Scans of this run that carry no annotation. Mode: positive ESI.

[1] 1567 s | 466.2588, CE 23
88.9422 = 91
182.2275 = 100
193.7789 = 86
225.9734 = 81
279.3288 = 74
330.7282 = 82
358.1860 = 75

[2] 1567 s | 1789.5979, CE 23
199.9027 = 78
228.1029 = 78
505.8091 = 81
660.9058 = 77
810.2168 = 89
869.7181 = 87
1168.0284 = 100
1198.4075 = 88
1371.5085 = 88
1588.6780 = 88

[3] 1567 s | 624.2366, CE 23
89.8905 = 74
97.1141 = 69
148.8164 = 70
250.9995 = 87
295.1026 = 100
445.3026 = 74
555.0709 = 78

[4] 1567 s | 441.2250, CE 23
51.9003 = 4
89.9408 = 4
96.0004 = 4
109.0929 = 4
224.1791 = 4
282.2886 = 4
284.2355 = 4
311.2246 = 4
396.1282 = 4
441.2247 = 100

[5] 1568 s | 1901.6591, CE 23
197.8130 = 75
207.2103 = 60
215.2904 = 77
258.7719 = 64
292.0392 = 62
302.2242 = 69
857.3723 = 100
1236.9409 = 83

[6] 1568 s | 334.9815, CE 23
58.3984 = 54
86.2125 = 51
109.3737 = 63
110.0494 = 60
200.7476 = 67
205.0238 = 100
226.5489 = 55
282.8767 = 71

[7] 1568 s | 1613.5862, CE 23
159.1060 = 100
161.9537 = 82
194.6367 = 94
344.9161 = 100
476.1223 = 95
714.8332 = 95
1072.1390 = 98

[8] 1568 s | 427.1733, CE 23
53.1266 = 23
54.1771 = 22
61.2834 = 22
71.9824 = 21
72.8013 = 22
114.4400 = 20
303.5484 = 23
427.1710 = 100

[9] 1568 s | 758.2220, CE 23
80.9479 = 5
107.0592 = 5
149.0452 = 13
167.0556 = 12
221.0847 = 16
225.0431 = 9
239.0950 = 20
281.0509 = 29
295.1035 = 15
299.0616 = 100
322.7512 = 5
341.0185 = 8
355.0698 = 42
359.0286 = 40
415.0369 = 38
429.0884 = 63
503.1067 = 53
758.2272 = 6

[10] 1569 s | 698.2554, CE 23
83.9063 = 51
95.1154 = 40
117.8635 = 47
120.0246 = 44
202.0654 = 83
239.0950 = 54
281.0006 = 45
295.1031 = 100
309.6932 = 46
369.1221 = 72
418.6570 = 57
488.6880 = 56
526.8772 = 56
532.5662 = 45

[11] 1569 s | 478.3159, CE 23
54.9205 = 78
59.9568 = 91
62.0205 = 87
158.1142 = 80
193.0812 = 93
254.2216 = 87
285.8990 = 100
375.7317 = 79
427.9684 = 88
457.9954 = 100

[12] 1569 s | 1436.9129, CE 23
162.4435 = 46
169.2490 = 51
202.0888 = 100
228.4014 = 63
678.4945 = 48

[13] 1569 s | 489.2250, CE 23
129.0899 = 5
135.9439 = 7
146.9484 = 7
220.2263 = 6
282.0507 = 6
303.1224 = 6
320.7110 = 6
403.1268 = 7
418.9963 = 12
489.2251 = 100

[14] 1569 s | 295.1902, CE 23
75.9220 = 100
85.0378 = 87
177.2161 = 98
260.7197 = 92

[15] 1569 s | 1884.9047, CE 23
154.6759 = 79
171.6001 = 75
202.0657 = 100
295.7193 = 66
439.9533 = 68
440.9120 = 63
662.1024 = 64

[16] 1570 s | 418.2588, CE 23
62.2029 = 79
65.8513 = 100
86.0202 = 71
90.5964 = 94
91.4969 = 82
94.3670 = 72
118.7947 = 91
125.4340 = 80
161.3244 = 90
172.1882 = 82
220.4599 = 96
336.9052 = 96

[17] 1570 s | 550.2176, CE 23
61.9164 = 100
70.9282 = 79
163.9720 = 81
232.2960 = 88
395.8373 = 85

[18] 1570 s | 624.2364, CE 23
103.9905 = 93
110.0842 = 100
137.9884 = 89
226.7726 = 88
336.0759 = 89

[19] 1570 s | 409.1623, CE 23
82.0797 = 22
111.1323 = 23
202.0890 = 48
321.9077 = 22
370.0530 = 26
377.4428 = 25
409.1624 = 100

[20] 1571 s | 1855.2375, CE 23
199.2642 = 60
202.0888 = 100
215.3597 = 53
257.5792 = 50
300.3743 = 66
447.8622 = 52
502.0240 = 53
559.8561 = 55
582.4750 = 54
864.4678 = 64
1254.5264 = 59
1613.4551 = 60

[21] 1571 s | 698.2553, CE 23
193.9219 = 21
203.0851 = 100
206.8663 = 24
279.1765 = 22
328.1063 = 19
508.1617 = 22
572.3281 = 22
577.7357 = 19
578.0264 = 22

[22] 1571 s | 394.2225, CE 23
80.0288 = 100
121.1193 = 86
212.0426 = 89
248.1675 = 81

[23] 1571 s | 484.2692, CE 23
125.9228 = 52
153.8896 = 53
202.0654 = 92
416.8667 = 63
484.2741 = 100

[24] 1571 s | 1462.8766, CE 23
181.9662 = 87
269.2034 = 92
290.1784 = 89
304.1614 = 87
512.3537 = 100
521.6232 = 97
644.8925 = 89

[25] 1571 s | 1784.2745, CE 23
154.3962 = 91
174.9915 = 100
201.9318 = 98
291.9758 = 92
747.2952 = 96

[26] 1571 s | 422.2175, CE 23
62.9176 = 100
112.9655 = 88
264.8641 = 96

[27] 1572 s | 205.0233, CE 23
88.9781 = 13
205.0229 = 100

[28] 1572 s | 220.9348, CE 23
64.9752 = 22
76.0083 = 24
90.9767 = 90
183.2142 = 21
203.0851 = 100

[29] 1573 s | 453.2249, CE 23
53.0406 = 24
87.0151 = 30
162.2134 = 27
453.2258 = 100

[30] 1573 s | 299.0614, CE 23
129.0826 = 64
170.0061 = 68
225.1951 = 80
299.0613 = 100

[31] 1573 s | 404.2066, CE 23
50.9528 = 99
69.0892 = 97
95.0119 = 91
147.0587 = 92
207.7890 = 100
228.9139 = 93
298.0043 = 80

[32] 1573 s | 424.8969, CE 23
94.9532 = 97
104.0389 = 83
127.0763 = 100
135.8907 = 82
309.1544 = 84
383.2046 = 87
422.1704 = 98

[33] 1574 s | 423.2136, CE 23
51.5156 = 7
69.3526 = 8
74.2499 = 7
116.9889 = 7
124.3931 = 7
124.9071 = 7
163.2198 = 8
182.7407 = 7
423.2136 = 100

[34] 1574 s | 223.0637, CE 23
80.0090 = 13
84.9801 = 13
180.1288 = 13
203.0711 = 13
223.0634 = 100

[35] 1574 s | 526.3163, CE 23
59.9368 = 85
82.1142 = 94
93.0114 = 88
217.8596 = 100
520.6383 = 93

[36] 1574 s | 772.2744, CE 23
112.8450 = 100
130.1050 = 65
435.6629 = 78
469.1390 = 68
540.5947 = 84
602.2732 = 76
705.1957 = 76

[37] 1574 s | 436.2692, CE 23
100.1051 = 100
122.0821 = 80
133.9932 = 87
145.9402 = 89
202.2167 = 84
254.9608 = 85
260.1559 = 91
393.1152 = 84

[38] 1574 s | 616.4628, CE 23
104.0313 = 77
141.8252 = 81
152.8168 = 70
368.8034 = 77
539.4590 = 100

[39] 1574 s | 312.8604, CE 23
182.9025 = 100
219.0410 = 23
312.8598 = 30

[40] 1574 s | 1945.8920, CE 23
151.8929 = 71
154.6855 = 64
169.2076 = 74
902.2631 = 81
1114.3009 = 100
1383.7620 = 87

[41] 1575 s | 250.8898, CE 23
120.8434 = 33
135.0806 = 100
236.7789 = 34

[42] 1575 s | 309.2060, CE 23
71.8874 = 69
109.0587 = 67
186.8217 = 71
188.0776 = 68
273.9143 = 67
289.7638 = 70
309.2041 = 100

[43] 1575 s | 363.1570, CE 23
202.0656 = 28
233.0553 = 22
243.0835 = 17
305.3529 = 16
363.1570 = 100

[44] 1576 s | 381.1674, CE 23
59.9722 = 5
99.8568 = 6
164.9201 = 5
210.2431 = 6
226.9028 = 6
282.1439 = 6
312.8600 = 11
341.8557 = 7
381.1674 = 100

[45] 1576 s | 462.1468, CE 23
66.9423 = 86
172.0539 = 92
260.1158 = 100
456.6557 = 98

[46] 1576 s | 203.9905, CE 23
46.9055 = 13
73.9306 = 18
135.0632 = 14
203.9906 = 100

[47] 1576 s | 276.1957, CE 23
57.4974 = 46
59.8861 = 39
74.5052 = 45
107.6625 = 58
147.5018 = 43
158.6122 = 44
179.5514 = 46
276.1960 = 100

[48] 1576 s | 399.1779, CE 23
55.9309 = 2
122.8499 = 2
148.0762 = 3
182.9888 = 2
193.8181 = 2
206.2412 = 2
212.8736 = 2
299.3679 = 2
399.1776 = 100

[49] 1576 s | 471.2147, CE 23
103.9713 = 17
119.0182 = 15
183.0968 = 14
471.2139 = 100

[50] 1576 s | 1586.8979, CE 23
164.3380 = 71
188.2978 = 75
423.1999 = 73
645.1482 = 74
667.9650 = 81
730.8637 = 81
945.1412 = 75
1329.1868 = 74
1462.4784 = 100

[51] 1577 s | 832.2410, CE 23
90.9181 = 8
161.1155 = 7
221.0841 = 14
239.0958 = 17
281.0508 = 11
287.2455 = 9
299.0622 = 24
355.0700 = 100
359.0281 = 11
373.0795 = 8
415.0369 = 24
429.0893 = 27
503.1052 = 11
548.8126 = 8
626.3478 = 8
764.9801 = 9
765.0784 = 8

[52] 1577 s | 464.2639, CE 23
54.9395 = 94
54.9873 = 80
98.8811 = 96
231.8354 = 71
292.1561 = 77
322.7964 = 90
369.1889 = 77
422.2831 = 100

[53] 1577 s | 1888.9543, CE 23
161.5052 = 71
234.2175 = 89
249.1771 = 81
305.9914 = 79
350.1360 = 74
421.0964 = 80
421.7461 = 97
559.8834 = 100
605.5616 = 78
661.8857 = 78
852.5153 = 81
1010.4052 = 91
1327.1543 = 79
1560.7422 = 91

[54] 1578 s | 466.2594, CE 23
58.9416 = 67
146.8712 = 70
202.0658 = 100
228.7478 = 60
265.1865 = 65
309.0802 = 61
422.3659 = 65

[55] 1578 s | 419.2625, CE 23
56.9520 = 92
228.9346 = 100
288.8594 = 99
332.1019 = 96

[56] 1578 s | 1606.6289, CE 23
154.3625 = 65
154.4342 = 58
194.2716 = 67
202.0889 = 100
284.4221 = 53
661.7935 = 56
821.5272 = 64
861.9102 = 65
960.5591 = 62

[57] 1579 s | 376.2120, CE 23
65.9513 = 100
88.9269 = 87
91.1058 = 81
194.7657 = 100
197.9574 = 88

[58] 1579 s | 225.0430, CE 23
60.0570 = 24
137.8265 = 21
202.0889 = 44
225.0432 = 100

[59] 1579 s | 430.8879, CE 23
53.7264 = 40
72.4976 = 44
307.2544 = 44
361.0267 = 100

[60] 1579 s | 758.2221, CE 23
149.0448 = 12
167.0556 = 9
221.0851 = 15
225.0427 = 8
239.0951 = 16
269.2424 = 5
281.0515 = 26
295.1033 = 7
299.0615 = 100
300.0613 = 6
329.9831 = 5
341.0175 = 8
355.0698 = 44
359.0284 = 44
415.0361 = 33
429.0883 = 69
451.4564 = 5
503.1070 = 56

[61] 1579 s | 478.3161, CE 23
146.9015 = 88
363.3908 = 86
403.2998 = 83
429.3866 = 100

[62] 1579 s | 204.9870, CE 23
83.1156 = 11
88.9780 = 16
202.0655 = 18
204.9870 = 100

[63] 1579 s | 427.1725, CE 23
59.0276 = 16
133.8955 = 15
199.0353 = 13
241.8747 = 14
427.1731 = 100

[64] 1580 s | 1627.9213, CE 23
150.9548 = 88
176.5347 = 90
857.5703 = 100

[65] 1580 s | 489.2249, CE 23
53.0031 = 7
80.9762 = 6
146.9496 = 7
337.1209 = 6
367.2666 = 7
400.9844 = 8
418.9982 = 7
489.2254 = 100

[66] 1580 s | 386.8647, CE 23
146.9566 = 100
201.0175 = 92
288.9710 = 96

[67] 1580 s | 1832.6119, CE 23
157.5751 = 86
162.5170 = 100
188.4873 = 81
231.4880 = 96
253.9606 = 96
502.8500 = 92
840.1265 = 84
1259.0692 = 100

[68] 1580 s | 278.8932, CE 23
64.0622 = 71
68.9035 = 63
89.0083 = 60
123.9415 = 56
202.0657 = 100
232.0055 = 53

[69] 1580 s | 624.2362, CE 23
162.0266 = 67
172.1714 = 77
204.8526 = 64
265.7216 = 73
295.1030 = 100
470.1587 = 67
504.8931 = 69

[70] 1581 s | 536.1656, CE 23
156.9616 = 26
281.0500 = 34
299.0622 = 100
386.3078 = 24
416.4812 = 32
503.1070 = 28

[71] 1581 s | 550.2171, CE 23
186.0322 = 91
190.2414 = 93
200.7752 = 100
204.1627 = 81
231.8257 = 95
238.8727 = 100

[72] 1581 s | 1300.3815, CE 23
152.1248 = 93
257.2732 = 76
272.3242 = 83
299.3003 = 80
307.8721 = 88
471.0065 = 81
677.5132 = 87
693.0302 = 86
737.0259 = 83
787.9518 = 94
793.8962 = 85
1008.9995 = 100

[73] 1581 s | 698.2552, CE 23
79.9200 = 56
239.0944 = 100
295.1028 = 96
299.0609 = 54
304.8052 = 58
331.1987 = 50
369.1221 = 90
419.8880 = 57
523.5100 = 67
575.8820 = 60

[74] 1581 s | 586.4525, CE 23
73.0782 = 96
81.9244 = 100
100.9744 = 86
146.9501 = 99
521.6318 = 96

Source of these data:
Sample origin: Homo sapiens
MS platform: Thermo Orbitrap Exploris 240
Preparation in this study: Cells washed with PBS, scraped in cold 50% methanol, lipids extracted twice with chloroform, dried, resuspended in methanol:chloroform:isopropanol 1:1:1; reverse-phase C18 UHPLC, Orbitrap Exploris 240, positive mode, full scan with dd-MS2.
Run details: strain: HFF-hTERT fibroblasts; material: cultured fibroblast cells; treatment: HCMV infection (TB40/E-GFP); time: 24 hours post infection; sample source: Primary human fibroblast cells (HFF)
Study: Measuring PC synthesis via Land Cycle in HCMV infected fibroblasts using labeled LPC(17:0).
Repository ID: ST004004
